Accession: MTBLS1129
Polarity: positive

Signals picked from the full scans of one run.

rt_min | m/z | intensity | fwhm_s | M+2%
10.59 | 854.567 | 2.2e4 | 1 | -
10.60 | 780.551 | 2.2e6 | 2 | -
10.60 | 782.565 | 2.1e6 | 2 | -
10.60 | 808.582 | 7.9e5 | 2 | -
10.60 | 832.582 | 7.6e5 | 1 | 20
10.60 | 806.565 | 5.0e5 | 2 | -
10.60 | 139.987 | 3.3e5 | 5 | -
10.60 | 754.537 | 2.0e5 | 2 | -
10.60 | 804.553 | 1.7e5 | 2 | -
10.60 | 756.550 | 1.5e5 | 2 | -
10.60 | 141.983 | 1.3e5 | 2 | -
10.60 | 798.541 | 1.1e5 | 1 | -
10.60 | 766.568 | 1.0e5 | 1 | -
10.60 | 780.837 | 7.3e4 | 1 | -
10.60 | 782.851 | 7.1e4 | 1 | -
10.60 | 816.587 | 5.6e4 | 1 | -
10.60 | 790.563 | 5.3e4 | 1 | 93
10.60 | 830.566 | 4.6e4 | 2 | -
10.60 | 349.184 | 3.6e4 | 2 | -
10.60 | 858.592 | 2.7e4 | 2 | -
10.60 | 856.580 | 2.2e4 | 2 | -
10.60 | 818.596 | 2.1e4 | 2 | -
10.60 | 721.475 | 2.1e4 | 2 | -
10.60 | 214.918 | 1.8e5 | 1 | -
10.60 | 768.569 | 1.1e5 | 2 | -
10.60 | 494.811 | 4.0e4 | 2 | -
10.60 | 778.549 | 3.7e4 | 2 | -
10.60 | 239.966 | 3.5e4 | 1 | -
10.60 | 344.874 | 3.1e4 | 1 | -
10.60 | 728.522 | 2.2e4 | 2 | -
10.61 | 758.569 | 3.3e6 | 2 | -
10.61 | 760.586 | 2.9e6 | 2 | 7
10.61 | 786.600 | 1.4e6 | 2 | 29
10.61 | 810.602 | 1.0e6 | 2 | 17
10.61 | 703.577 | 1.0e6 | 2 | 17
10.61 | 784.581 | 9.5e5 | 2 | -
10.61 | 732.555 | 3.8e5 | 2 | -
10.61 | 734.566 | 2.6e5 | 2 | -
10.61 | 478.330 | 2.5e5 | 2 | 3
10.61 | 398.762 | 2.0e5 | 2 | -
10.61 | 399.768 | 1.9e5 | 2 | -
10.61 | 371.264 | 1.5e5 | 2 | -
10.61 | 758.849 | 1.4e5 | 2 | -
10.61 | 744.584 | 1.3e5 | 2 | 82
10.61 | 813.681 | 1.1e5 | 2 | 16
10.61 | 760.863 | 1.1e5 | 2 | -
10.61 | 724.524 | 7.9e4 | 2 | -
10.61 | 412.776 | 7.8e4 | 2 | -
10.61 | 764.527 | 7.8e4 | 1 | -
10.61 | 772.589 | 7.0e4 | 2 | -
10.61 | 504.344 | 6.3e4 | 2 | -
10.61 | 752.557 | 6.2e4 | 2 | -
10.61 | 424.776 | 6.1e4 | 2 | -
10.61 | 750.541 | 5.8e4 | 2 | -
10.61 | 506.360 | 5.6e4 | 2 | -
10.61 | 742.550 | 5.1e4 | 2 | -
10.61 | 411.769 | 4.9e4 | 2 | -
10.61 | 836.612 | 4.6e4 | 2 | -
10.61 | 718.577 | 4.4e4 | 2 | -
10.61 | 706.539 | 4.1e4 | 1 | -
10.61 | 319.195 | 4.0e4 | 2 | -
10.61 | 774.612 | 3.8e4 | 2 | -
10.61 | 795.607 | 3.5e4 | 1 | -
10.61 | 716.522 | 3.4e4 | 2 | -
10.61 | 740.528 | 3.3e4 | 2 | -
10.61 | 385.754 | 3.1e4 | 2 | -
10.61 | 413.785 | 2.8e4 | 2 | -
10.61 | 463.743 | 2.4e4 | 2 | -
10.61 | 689.559 | 2.4e4 | 2 | -
10.61 | 232.927 | 2.4e4 | 2 | -
10.61 | 391.776 | 2.4e4 | 2 | -
10.61 | 426.318 | 2.4e4 | 2 | -
10.61 | 410.762 | 2.3e4 | 2 | -
10.61 | 720.560 | 2.3e4 | 2 | -
10.61 | 822.516 | 2.1e4 | 2 | -
10.61 | 623.504 | 2.1e4 | 2 | -
10.61 | 321.209 | 2.0e4 | 2 | -
10.61 | 464.747 | 2.0e4 | 2 | -
10.61 | 770.613 | 4.2e4 | 2 | -
10.61 | 184.072 | 4.0e4 | 2 | -
10.61 | 575.503 | 2.4e4 | 3 | -
10.62 | 230.889 | 7.2e4 | 14 | -
10.62 | 407.757 | 2.2e4 | 3 | -
10.62 | 98.961 | 4.8e4 | 5 | -
10.63 | 163.989 | 3.8e4 | 3 | -
10.63 | 165.985 | 3.5e4 | 5 | -
10.63 | 369.350 | 2.0e4 | 4 | -
10.63 | 137.987 | 1.9e5 | 5 | -
10.64 | 96.961 | 9.9e4 | 5 | -
10.64 | 172.957 | 8.4e4 | 3 | 33
10.64 | 131.928 | 4.1e4 | 3 | -
10.64 | 241.884 | 2.8e4 | 3 | -
10.64 | 287.888 | 8.3e4 | 16 | -
10.64 | 97.968 | 4.6e4 | 3 | -
10.64 | 258.887 | 4.0e4 | 12 | -
10.64 | 90.507 | 2.3e4 | 6 | -
10.65 | 113.964 | 6.4e5 | 18 | -
10.65 | 169.977 | 6.1e4 | 14 | -
10.65 | 124.086 | 4.1e4 | 6 | -
10.65 | 111.983 | 2.9e4 | 8 | -
10.65 | 276.895 | 2.7e4 | 17 | -
10.66 | 128.951 | 3.4e5 | 17 | -
10.67 | 89.507 | 8.8e4 | 11 | -
10.67 | 247.891 | 2.0e4 | 5 | -
10.68 | 158.960 | 5.8e4 | 16 | -
10.69 | 260.925 | 2.3e4 | 11 | -
10.70 | 130.967 | 2.1e5 | 13 | -
10.70 | 171.992 | 2.2e4 | 26 | -
10.72 | 125.987 | 1.6e5 | 21 | -
10.72 | 271.916 | 8.9e4 | 15 | -
10.72 | 347.817 | 2.5e4 | 13 | -
10.75 | 114.073 | 2.6e4 | 14 | -
10.75 | 259.895 | 2.4e4 | 15 | -
10.78 | 154.991 | 1.3e5 | 26 | -
10.83 | 182.985 | 4.4e4 | 26 | -
10.84 | 141.960 | 2.0e5 | 40 | -
10.95 | 200.995 | 2.3e4 | 26 | -
11.00 | 214.919 | 8.1e5 | 1 | -
11.00 | 84.960 | 7.1e5 | 1 | -
11.00 | 474.837 | 1.8e5 | 3 | -
11.00 | 298.044 | 6.2e4 | 1 | -
11.39 | 273.955 | 2.1e4 | 6 | -
11.45 | 273.955 | 2.2e4 | 3 | -
11.50 | 84.960 | 7.4e5 | 1 | -
11.50 | 214.919 | 7.0e5 | 1 | -
11.50 | 344.878 | 1.3e5 | 1 | -
11.50 | 298.044 | 8.2e4 | 2 | -
11.50 | 238.886 | 7.7e4 | 3 | -
11.50 | 316.055 | 2.9e4 | 1 | -
11.50 | 88.954 | 2.1e4 | 1 | -
11.51 | 236.070 | 3.1e4 | 15 | -
11.55 | 158.027 | 2.3e4 | 72 | -
11.59 | 236.073 | 2.9e4 | 2 | -
11.62 | 236.070 | 2.9e4 | 4 | -
11.77 | 236.070 | 3.1e4 | 7 | -
11.92 | 236.070 | 3.2e4 | 9 | -
